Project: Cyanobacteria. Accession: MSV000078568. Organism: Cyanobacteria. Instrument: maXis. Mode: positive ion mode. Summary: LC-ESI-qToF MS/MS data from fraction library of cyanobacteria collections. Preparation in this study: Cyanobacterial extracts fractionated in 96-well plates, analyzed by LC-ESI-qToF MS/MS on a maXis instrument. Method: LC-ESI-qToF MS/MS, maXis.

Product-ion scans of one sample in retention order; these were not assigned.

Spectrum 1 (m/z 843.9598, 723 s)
m/z:226.9509; ab:0.15 | m/z:706.6393; ab:0.12 | m/z:707.6285; ab:0.20 | m/z:773.5208; ab:0.66
m/z:774.5163; ab:0.31 | m/z:775.5358; ab:1.00 | m/z:776.5333; ab:0.40 | m/z:777.5377; ab:0.19
m/z:797.5291; ab:0.13 | m/z:841.6861; ab:0.21

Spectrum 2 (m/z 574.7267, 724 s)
m/z:187.1496; ab:0.35 | m/z:199.1574; ab:0.43 | m/z:214.0974; ab:0.43 | m/z:374.3085; ab:0.45
m/z:391.2818; ab:0.36 | m/z:513.5873; ab:0.40 | m/z:560.5123; ab:1.00 | m/z:571.4631; ab:0.50
m/z:572.4634; ab:0.51 | m/z:572.5469; ab:0.52

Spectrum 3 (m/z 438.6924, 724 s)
m/z:242.2849; ab:1.00 | m/z:263.1234; ab:0.60 | m/z:278.8348; ab:0.75 | m/z:305.7962; ab:0.63
m/z:315.1010; ab:0.75 | m/z:322.2372; ab:0.66 | m/z:363.2501; ab:0.62 | m/z:371.1665; ab:0.69
m/z:394.3956; ab:0.62 | m/z:436.4505; ab:0.68

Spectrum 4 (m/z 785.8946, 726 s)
m/z:226.9468; ab:1.00 | m/z:291.1961; ab:0.66 | m/z:336.2743; ab:0.64 | m/z:505.2421; ab:0.73
m/z:537.3743; ab:0.76 | m/z:649.4401; ab:0.79 | m/z:651.4802; ab:0.99 | m/z:782.6126; ab:0.69
m/z:783.5507; ab:0.68 | m/z:783.6793; ab:0.63

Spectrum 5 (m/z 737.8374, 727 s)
m/z:229.1671; ab:0.18 | m/z:430.9125; ab:0.18 | m/z:483.2941; ab:0.51 | m/z:484.2888; ab:0.26
m/z:495.2922; ab:1.00 | m/z:496.2897; ab:0.18 | m/z:500.4011; ab:0.26 | m/z:609.4830; ab:0.19
m/z:735.5045; ab:0.45 | m/z:735.5719; ab:0.37

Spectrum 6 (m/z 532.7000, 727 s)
m/z:215.1958; ab:0.27 | m/z:226.9533; ab:0.45 | m/z:247.8354; ab:0.29 | m/z:283.3276; ab:0.26
m/z:284.2997; ab:0.28 | m/z:284.3366; ab:0.24 | m/z:323.7382; ab:0.23 | m/z:332.1884; ab:0.24
m/z:504.6063; ab:0.24 | m/z:530.5259; ab:1.00

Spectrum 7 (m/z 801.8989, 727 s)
m/z:226.9516; ab:0.34 | m/z:437.2524; ab:0.18 | m/z:495.3097; ab:0.17 | m/z:522.3015; ab:0.17
m/z:523.3269; ab:0.28 | m/z:726.5966; ab:0.18 | m/z:737.5189; ab:0.91 | m/z:798.6940; ab:0.25
m/z:799.4911; ab:0.17 | m/z:799.5754; ab:1.00

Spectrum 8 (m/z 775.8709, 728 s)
m/z:231.0824; ab:0.13 | m/z:239.2388; ab:0.12 | m/z:313.2743; ab:0.13 | m/z:497.3105; ab:1.00
m/z:498.3118; ab:0.23 | m/z:517.2778; ab:0.11 | m/z:518.2748; ab:0.09 | m/z:519.2936; ab:0.37
m/z:520.2985; ab:0.13 | m/z:773.5199; ab:1.00

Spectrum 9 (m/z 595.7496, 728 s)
m/z:294.9507; ab:0.44 | m/z:310.3460; ab:0.44 | m/z:314.2861; ab:0.45 | m/z:336.2591; ab:0.43
m/z:458.9554; ab:0.48 | m/z:494.5592; ab:0.64 | m/z:532.4708; ab:1.00 | m/z:578.4866; ab:0.52
m/z:592.8416; ab:0.47 | m/z:593.4130; ab:0.63

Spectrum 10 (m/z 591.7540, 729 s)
m/z:112.0453; ab:0.30 | m/z:149.1370; ab:0.37 | m/z:259.2057; ab:0.32 | m/z:261.2359; ab:0.38
m/z:313.2716; ab:1.00 | m/z:538.6274; ab:0.30 | m/z:573.4816; ab:0.61 | m/z:576.5690; ab:0.31
m/z:589.4613; ab:0.57 | m/z:589.4906; ab:0.51

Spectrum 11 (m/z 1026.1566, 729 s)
m/z:226.9509; ab:0.85 | m/z:384.1652; ab:0.46 | m/z:494.5575; ab:0.46 | m/z:503.7439; ab:0.49
m/z:785.6276; ab:0.64 | m/z:786.6448; ab:1.00 | m/z:838.8337; ab:0.56 | m/z:905.6682; ab:0.91
m/z:1023.7133; ab:0.46 | m/z:1023.7747; ab:0.47

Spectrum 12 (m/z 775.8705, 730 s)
m/z:231.0813; ab:0.20 | m/z:239.2314; ab:0.07 | m/z:313.2697; ab:0.07 | m/z:497.3075; ab:0.40
m/z:498.3139; ab:0.11 | m/z:517.2824; ab:0.09 | m/z:519.2919; ab:0.26 | m/z:706.6312; ab:0.11
m/z:707.6302; ab:0.10 | m/z:773.5177; ab:1.00

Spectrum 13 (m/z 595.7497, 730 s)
m/z:117.0645; ab:0.68 | m/z:123.1152; ab:0.67 | m/z:183.0622; ab:0.97 | m/z:283.2597; ab:0.71
m/z:341.3969; ab:0.72 | m/z:357.2443; ab:0.79 | m/z:525.2773; ab:0.67 | m/z:529.4154; ab:0.92
m/z:547.3009; ab:0.68 | m/z:593.5129; ab:1.00

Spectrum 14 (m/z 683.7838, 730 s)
m/z:125.1348; ab:0.80 | m/z:155.0696; ab:1.00 | m/z:236.2388; ab:0.80 | m/z:291.1981; ab:0.75
m/z:311.2945; ab:0.75 | m/z:404.2883; ab:0.80 | m/z:405.2331; ab:0.86 | m/z:613.3386; ab:0.90
m/z:613.4918; ab:0.90 | m/z:680.5312; ab:0.93

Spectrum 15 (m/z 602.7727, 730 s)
m/z:155.1100; ab:0.08 | m/z:246.2208; ab:0.08 | m/z:258.2256; ab:0.08 | m/z:353.3234; ab:0.08
m/z:362.9180; ab:0.08 | m/z:387.2083; ab:0.08 | m/z:492.0960; ab:0.08 | m/z:599.4816; ab:0.08
m/z:599.5498; ab:0.11 | m/z:600.4978; ab:1.00

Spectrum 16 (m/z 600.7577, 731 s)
m/z:158.9600; ab:0.34 | m/z:226.9489; ab:0.31 | m/z:246.0538; ab:0.20 | m/z:255.1380; ab:0.21
m/z:362.9170; ab:0.23 | m/z:596.4881; ab:0.23 | m/z:597.4961; ab:1.00 | m/z:597.6389; ab:0.26
m/z:598.4949; ab:0.59 | m/z:598.8967; ab:0.25

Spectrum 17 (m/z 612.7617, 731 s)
m/z:135.9491; ab:0.73 | m/z:152.0242; ab:0.85 | m/z:195.0817; ab:0.71 | m/z:215.0099; ab:0.82
m/z:258.1472; ab:0.94 | m/z:491.6516; ab:0.77 | m/z:522.5958; ab:0.81 | m/z:582.4219; ab:1.00
m/z:582.9263; ab:0.79 | m/z:609.4935; ab:0.95

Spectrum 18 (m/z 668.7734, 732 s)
m/z:283.2625; ab:0.12 | m/z:370.2533; ab:0.12 | m/z:446.3841; ab:0.12 | m/z:447.3956; ab:0.14
m/z:600.4944; ab:1.00 | m/z:601.4949; ab:0.45 | m/z:602.4979; ab:0.16 | m/z:623.4710; ab:0.15
m/z:665.5159; ab:0.15 | m/z:666.5314; ab:0.15

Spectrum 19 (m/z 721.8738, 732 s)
m/z:226.9460; ab:0.22 | m/z:685.4372; ab:0.40 | m/z:686.4233; ab:0.27 | m/z:717.5872; ab:0.22
m/z:718.5942; ab:1.00 | m/z:718.8065; ab:0.55 | m/z:719.4949; ab:0.20 | m/z:719.5386; ab:0.51
m/z:719.5873; ab:0.78 | m/z:719.8060; ab:0.36

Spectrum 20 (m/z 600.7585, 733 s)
m/z:226.9536; ab:1.00 | m/z:255.2305; ab:0.41 | m/z:264.2578; ab:0.48 | m/z:343.2065; ab:0.44
m/z:585.4713; ab:0.42 | m/z:585.5483; ab:0.45 | m/z:597.4954; ab:0.82 | m/z:598.3361; ab:0.47
m/z:598.4001; ab:0.46 | m/z:598.6155; ab:0.44

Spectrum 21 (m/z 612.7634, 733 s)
m/z:109.0983; ab:0.42 | m/z:180.0652; ab:0.47 | m/z:199.1075; ab:0.42 | m/z:359.2635; ab:0.56
m/z:549.5396; ab:0.45 | m/z:565.5717; ab:0.46 | m/z:577.3770; ab:0.43 | m/z:609.4923; ab:0.46
m/z:610.4002; ab:0.46 | m/z:610.4814; ab:1.00

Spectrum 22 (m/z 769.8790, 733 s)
m/z:123.0793; ab:0.09 | m/z:239.2347; ab:0.10 | m/z:243.0889; ab:0.09 | m/z:261.2178; ab:0.10
m/z:313.2729; ab:0.35 | m/z:335.2594; ab:0.10 | m/z:497.3066; ab:1.00 | m/z:517.2706; ab:0.10
m/z:519.2889; ab:0.59 | m/z:573.4866; ab:0.09

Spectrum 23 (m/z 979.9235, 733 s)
m/z:226.9488; ab:0.16 | m/z:497.3017; ab:0.22 | m/z:537.2936; ab:0.14 | m/z:559.2780; ab:0.12
m/z:773.5297; ab:0.12 | m/z:775.5291; ab:1.00 | m/z:776.5327; ab:0.46 | m/z:843.5066; ab:0.15
m/z:933.4857; ab:0.20 | m/z:934.4940; ab:0.12

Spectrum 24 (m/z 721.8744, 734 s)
m/z:462.4165; ab:0.29 | m/z:527.4770; ab:0.28 | m/z:634.6464; ab:0.28 | m/z:638.3718; ab:0.33
m/z:685.5976; ab:0.68 | m/z:718.9922; ab:0.94 | m/z:719.6501; ab:0.61 | m/z:719.7059; ab:1.00
m/z:719.7796; ab:0.46 | m/z:719.9938; ab:0.79

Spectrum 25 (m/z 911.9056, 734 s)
m/z:313.3425; ab:0.04 | m/z:475.4386; ab:0.04 | m/z:497.4271; ab:0.10 | m/z:498.4288; ab:0.06
m/z:775.7156; ab:1.00 | m/z:776.7206; ab:0.54 | m/z:777.7227; ab:0.11 | m/z:778.7188; ab:0.05
m/z:909.8911; ab:0.04 | m/z:911.9163; ab:0.04

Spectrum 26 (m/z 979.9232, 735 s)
m/z:158.9988; ab:0.18 | m/z:227.0049; ab:0.31 | m/z:519.4197; ab:0.23 | m/z:775.7180; ab:1.00
m/z:776.7175; ab:0.56 | m/z:777.7250; ab:0.27 | m/z:797.6962; ab:0.30 | m/z:933.7106; ab:0.29
m/z:934.6982; ab:0.19 | m/z:979.9261; ab:0.17

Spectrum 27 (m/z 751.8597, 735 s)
m/z:136.0718; ab:0.35 | m/z:159.1581; ab:0.33 | m/z:313.3466; ab:1.00 | m/z:335.3349; ab:0.56
m/z:356.3406; ab:0.34 | m/z:591.6420; ab:0.46 | m/z:613.6494; ab:0.39 | m/z:735.7133; ab:0.39
m/z:748.0253; ab:0.43 | m/z:749.6695; ab:0.47

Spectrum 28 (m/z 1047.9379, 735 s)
m/z:159.0050; ab:0.12 | m/z:227.0073; ab:0.13 | m/z:371.2744; ab:0.15 | m/z:519.4200; ab:0.22
m/z:775.7130; ab:1.00 | m/z:776.7225; ab:0.59 | m/z:777.7234; ab:0.24 | m/z:1001.7224; ab:0.18
m/z:1002.7206; ab:0.14 | m/z:1044.9242; ab:0.24

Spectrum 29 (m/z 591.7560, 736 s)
m/z:91.1086; ab:0.26 | m/z:335.4134; ab:1.00 | m/z:520.8388; ab:0.26 | m/z:572.7708; ab:0.41
m/z:573.7563; ab:0.46 | m/z:574.7660; ab:0.25 | m/z:588.7731; ab:0.39 | m/z:588.8304; ab:0.24
m/z:589.6649; ab:0.89 | m/z:589.7806; ab:0.47

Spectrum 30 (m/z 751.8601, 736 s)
m/z:157.1356; ab:0.31 | m/z:234.2285; ab:0.27 | m/z:273.2729; ab:0.29 | m/z:335.4177; ab:0.68
m/z:351.4104; ab:0.27 | m/z:573.7508; ab:0.31 | m/z:591.7703; ab:1.00 | m/z:711.7115; ab:0.31
m/z:749.8593; ab:0.73 | m/z:749.8860; ab:0.30

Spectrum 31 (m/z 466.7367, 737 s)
m/z:197.1682; ab:1.00 | m/z:334.1136; ab:0.75 | m/z:352.9515; ab:0.82 | m/z:421.1391; ab:0.90
m/z:423.3394; ab:0.71 | m/z:423.4664; ab:0.92 | m/z:428.4821; ab:0.88 | m/z:463.5161; ab:0.67
m/z:464.5388; ab:0.80

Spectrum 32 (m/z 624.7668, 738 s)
m/z:132.1425; ab:0.91 | m/z:151.1778; ab:0.76 | m/z:185.2174; ab:0.82 | m/z:303.3748; ab:1.00
m/z:414.4388; ab:0.73 | m/z:520.8350; ab:0.80 | m/z:605.5789; ab:0.75 | m/z:621.6860; ab:0.89
m/z:622.1774; ab:0.85 | m/z:622.7186; ab:0.76

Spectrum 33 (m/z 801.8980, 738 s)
m/z:203.0968; ab:0.13 | m/z:243.1435; ab:0.14 | m/z:497.4265; ab:1.00 | m/z:498.4305; ab:0.44
m/z:499.4223; ab:0.15 | m/z:545.4388; ab:0.43 | m/z:546.4456; ab:0.28 | m/z:588.6398; ab:0.15
m/z:737.6959; ab:0.16 | m/z:799.7114; ab:0.30

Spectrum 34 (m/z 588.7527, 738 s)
m/z:129.0822; ab:0.33 | m/z:313.3481; ab:0.79 | m/z:314.3641; ab:0.35 | m/z:378.3022; ab:0.32
m/z:568.6697; ab:0.38 | m/z:573.6175; ab:0.45 | m/z:585.3293; ab:0.38 | m/z:586.6226; ab:1.00
m/z:586.6792; ab:0.36 | m/z:587.0350; ab:0.49

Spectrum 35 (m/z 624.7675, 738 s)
m/z:191.1908; ab:0.79 | m/z:213.0563; ab:0.61 | m/z:284.3497; ab:0.65 | m/z:311.3681; ab:1.00
m/z:368.3473; ab:0.74 | m/z:470.7429; ab:0.70 | m/z:497.4412; ab:0.77 | m/z:522.7245; ab:0.81
m/z:557.6429; ab:0.74 | m/z:588.6321; ab:0.73

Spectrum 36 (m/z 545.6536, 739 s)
m/z:137.1685; ab:0.17 | m/z:176.1866; ab:0.16 | m/z:191.1467; ab:1.00 | m/z:192.1496; ab:0.42
m/z:267.1736; ab:0.15 | m/z:292.3450; ab:0.17 | m/z:352.4130; ab:0.15 | m/z:481.3679; ab:0.30
m/z:529.5779; ab:0.23 | m/z:543.5081; ab:0.24

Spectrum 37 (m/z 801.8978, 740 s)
m/z:226.9521; ab:0.11 | m/z:239.2364; ab:0.10 | m/z:313.2728; ab:0.21 | m/z:314.2731; ab:0.07
m/z:497.3096; ab:1.00 | m/z:498.3086; ab:0.26 | m/z:499.3131; ab:0.08 | m/z:545.3061; ab:0.45
m/z:546.3174; ab:0.12 | m/z:799.5770; ab:0.10

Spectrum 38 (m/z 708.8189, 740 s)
m/z:439.2023; ab:0.27 | m/z:495.2679; ab:1.00 | m/z:496.2700; ab:0.33 | m/z:551.3300; ab:0.41
m/z:552.3318; ab:0.15 | m/z:607.3920; ab:0.17 | m/z:608.4006; ab:0.14 | m/z:663.4553; ab:0.68
m/z:664.4592; ab:0.38 | m/z:705.4849; ab:0.07

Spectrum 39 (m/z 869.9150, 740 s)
m/z:217.1061; ab:0.05 | m/z:259.0808; ab:0.05 | m/z:497.3080; ab:0.16 | m/z:498.3090; ab:0.06
m/z:545.3089; ab:0.09 | m/z:801.5516; ab:1.00 | m/z:802.5552; ab:0.44 | m/z:803.5585; ab:0.19
m/z:824.5406; ab:0.06 | m/z:867.5856; ab:0.08

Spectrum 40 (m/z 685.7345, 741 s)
m/z:685.4391; ab:1.00

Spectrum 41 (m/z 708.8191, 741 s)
m/z:439.2020; ab:0.31 | m/z:440.2097; ab:0.12 | m/z:495.2664; ab:0.90 | m/z:496.2701; ab:0.27
m/z:551.3288; ab:0.44 | m/z:552.3326; ab:0.16 | m/z:607.3932; ab:0.24 | m/z:663.4550; ab:1.00
m/z:664.4569; ab:0.38 | m/z:665.4591; ab:0.11

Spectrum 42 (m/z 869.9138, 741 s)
m/z:226.9499; ab:0.16 | m/z:497.3117; ab:0.13 | m/z:498.3116; ab:0.11 | m/z:545.3137; ab:0.11
m/z:546.3102; ab:0.09 | m/z:801.5500; ab:1.00 | m/z:802.5528; ab:0.39 | m/z:803.5620; ab:0.26
m/z:823.5278; ab:0.10 | m/z:823.5375; ab:0.10

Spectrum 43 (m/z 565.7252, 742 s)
m/z:158.9646; ab:0.80 | m/z:226.9517; ab:1.00 | m/z:284.2978; ab:0.39 | m/z:362.9247; ab:0.91
m/z:430.9262; ab:0.55 | m/z:548.5101; ab:0.42 | m/z:551.5142; ab:0.36 | m/z:563.4087; ab:0.36
m/z:563.4606; ab:0.39 | m/z:563.6083; ab:0.45

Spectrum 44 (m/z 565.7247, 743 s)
m/z:158.9622; ab:0.72 | m/z:226.9499; ab:0.87 | m/z:262.2493; ab:0.37 | m/z:264.2613; ab:0.33
m/z:275.2531; ab:0.27 | m/z:294.9352; ab:0.48 | m/z:362.9252; ab:1.00 | m/z:430.9125; ab:0.93
m/z:548.4954; ab:0.31 | m/z:563.4682; ab:0.31

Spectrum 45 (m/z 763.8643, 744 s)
m/z:226.9517; ab:0.31 | m/z:236.1496; ab:0.41 | m/z:497.3083; ab:1.00 | m/z:498.3164; ab:0.29
m/z:500.3907; ab:0.29 | m/z:507.2941; ab:0.70 | m/z:663.4561; ab:0.33 | m/z:759.5740; ab:0.35
m/z:760.5760; ab:0.53 | m/z:761.5536; ab:0.96

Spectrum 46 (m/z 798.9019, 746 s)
m/z:134.1256; ab:0.12 | m/z:134.1486; ab:0.20 | m/z:136.1442; ab:1.00 | m/z:137.1428; ab:0.21
m/z:227.0101; ab:0.21 | m/z:431.0066; ab:0.17 | m/z:497.4227; ab:0.15 | m/z:545.4471; ab:0.16
m/z:551.4677; ab:0.15 | m/z:795.7692; ab:0.13

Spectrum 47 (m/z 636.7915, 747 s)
m/z:159.0028; ab:0.42 | m/z:227.0061; ab:1.00 | m/z:228.0161; ab:0.20 | m/z:284.9880; ab:0.18
m/z:295.0098; ab:0.31 | m/z:363.0125; ab:0.98 | m/z:431.0132; ab:0.52 | m/z:431.0755; ab:0.19
m/z:499.0208; ab:0.45 | m/z:633.6667; ab:0.22

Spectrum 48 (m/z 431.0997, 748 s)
m/z:82.9345; ab:0.09 | m/z:158.9607; ab:0.49 | m/z:195.0549; ab:0.09 | m/z:226.9490; ab:1.00
m/z:263.1181; ab:0.08 | m/z:363.1752; ab:0.09 | m/z:376.2137; ab:0.10 | m/z:389.3132; ab:0.09
m/z:428.7327; ab:0.09 | m/z:429.3076; ab:0.11

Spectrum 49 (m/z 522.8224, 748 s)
m/z:165.1248; ab:0.48 | m/z:250.2553; ab:0.50 | m/z:264.2652; ab:0.56 | m/z:270.3155; ab:1.00
m/z:345.2382; ab:0.54 | m/z:362.9212; ab:0.58 | m/z:383.1618; ab:0.49 | m/z:428.8889; ab:0.59
m/z:456.2163; ab:0.50 | m/z:520.5759; ab:0.95

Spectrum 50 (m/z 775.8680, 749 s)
m/z:185.0350; ab:0.14 | m/z:239.2329; ab:0.13 | m/z:491.2987; ab:0.14 | m/z:497.3049; ab:0.25
m/z:498.3120; ab:0.35 | m/z:517.2725; ab:0.17 | m/z:706.6271; ab:0.10 | m/z:707.6381; ab:0.11
m/z:773.5131; ab:1.00 | m/z:774.3582; ab:0.12

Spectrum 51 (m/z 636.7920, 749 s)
m/z:158.9606; ab:0.69 | m/z:226.9495; ab:0.99 | m/z:362.9233; ab:0.68 | m/z:366.0211; ab:0.22
m/z:430.9124; ab:1.00 | m/z:498.8893; ab:0.43 | m/z:528.5816; ab:0.22 | m/z:600.4162; ab:0.21
m/z:633.5637; ab:0.21 | m/z:634.5090; ab:0.31

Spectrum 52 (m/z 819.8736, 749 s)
m/z:281.0566; ab:0.08 | m/z:533.2996; ab:0.08 | m/z:679.4844; ab:0.09 | m/z:750.5179; ab:0.07
m/z:751.5309; ab:1.00 | m/z:752.5305; ab:0.48 | m/z:753.5326; ab:0.25 | m/z:754.5452; ab:0.12
m/z:816.5240; ab:0.24 | m/z:817.6675; ab:0.09

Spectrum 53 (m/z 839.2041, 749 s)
m/z:226.9500; ab:1.00 | m/z:291.1959; ab:0.16 | m/z:294.9355; ab:0.22 | m/z:362.9207; ab:0.19
m/z:634.8708; ab:0.23 | m/z:702.8579; ab:0.20 | m/z:773.5169; ab:0.47 | m/z:774.5197; ab:0.16
m/z:775.5237; ab:0.17 | m/z:835.5576; ab:0.15

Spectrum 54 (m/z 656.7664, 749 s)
m/z:227.9567; ab:0.11 | m/z:282.2733; ab:0.13 | m/z:398.8448; ab:0.13 | m/z:588.4958; ab:1.00
m/z:589.4998; ab:0.38 | m/z:590.4984; ab:0.22 | m/z:591.4946; ab:0.45 | m/z:592.4987; ab:0.26
m/z:593.5464; ab:0.13 | m/z:610.4824; ab:0.13

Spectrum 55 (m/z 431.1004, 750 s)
m/z:90.9754; ab:0.08 | m/z:107.0860; ab:0.07 | m/z:141.1283; ab:0.07 | m/z:158.9607; ab:0.15
m/z:226.9505; ab:1.00 | m/z:227.9547; ab:0.19 | m/z:362.9256; ab:0.11 | m/z:365.1581; ab:0.07
m/z:415.2768; ab:0.08 | m/z:428.2307; ab:0.09

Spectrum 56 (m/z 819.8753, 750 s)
m/z:158.9634; ab:0.11 | m/z:203.1780; ab:0.08 | m/z:252.8725; ab:0.07 | m/z:751.5297; ab:1.00
m/z:752.5377; ab:0.36 | m/z:753.5439; ab:0.09 | m/z:754.5453; ab:0.15 | m/z:815.4955; ab:0.09
m/z:816.5302; ab:0.16 | m/z:816.6794; ab:0.07

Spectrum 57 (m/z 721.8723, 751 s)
m/z:226.9479; ab:0.07 | m/z:299.2567; ab:0.13 | m/z:483.2918; ab:0.07 | m/z:588.4898; ab:0.10
m/z:685.4326; ab:1.00 | m/z:686.4373; ab:0.13 | m/z:718.8149; ab:0.09 | m/z:719.2958; ab:0.08
m/z:719.4987; ab:0.09 | m/z:719.5875; ab:0.07
